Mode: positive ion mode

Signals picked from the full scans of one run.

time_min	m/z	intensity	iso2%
17.81	142.992	5.8e2	-
17.81	250.864	5.3e2	-
17.81	114.960	4.7e2	-
17.81	570.516	3.2e2	-
17.81	954.623	3.1e2	-
17.81	302.897	2.7e2	-
17.81	895.438	2.6e2	-
17.82	291.889	8.8e2	-
17.82	115.961	7.8e2	-
17.82	497.251	7.1e2	-
17.82	293.886	6.9e2	-
17.82	252.858	6.4e2	-
17.82	140.994	5.8e2	-
17.82	101.967	5.8e2	-
17.82	138.979	5.3e2	-
17.82	498.252	5.1e2	-
17.82	975.548	5.1e2	-
17.82	117.961	5.0e2	-
17.82	659.365	3.6e2	-
17.82	1039.525	3.5e2	66
17.82	295.885	2.9e2	-
17.82	613.489	2.6e2	-
17.82	394.741	2.5e2	-
17.82	100.962	2.5e2	-
17.82	103.963	2.2e2	-
17.82	370.801	2.1e2	-
17.83	100.507	1.2e3	-
17.83	184.983	1.1e3	-
17.83	145.956	7.7e2	-
17.83	111.018	7.2e2	-
17.83	112.018	3.8e2	-
17.83	101.509	2.6e2	-
17.83	101.012	2.2e2	-
17.83	139.989	6.5e2	-
17.83	100.014	2.3e2	-
17.84	182.964	4.8e2	-
17.84	137.967	2.6e2	-
17.84	125.967	2.6e2	-
17.85	154.969	4.1e2	-
17.86	140.955	4.3e2	-
17.88	131.933	4.1e2	-
17.88	133.931	3.2e2	-
17.88	174.959	2.8e2	-
17.88	172.959	2.5e2	-
18.00	113.960	9.4e2	-
18.00	246.863	5.0e2	-
18.00	158.962	4.9e2	-
18.00	258.882	2.3e2	-
18.00	114.965	2.1e2	-
18.05	287.889	3.3e2	-
18.08	259.857	2.0e2	-
18.08	130.969	2.0e2	-
18.15	186.959	2.0e2	-
18.30	186.962	2.3e2	-
18.30	182.979	2.0e2	-
18.48	186.966	2.5e2	-
18.84	186.970	2.3e2	-
19.08	186.970	2.2e2	-
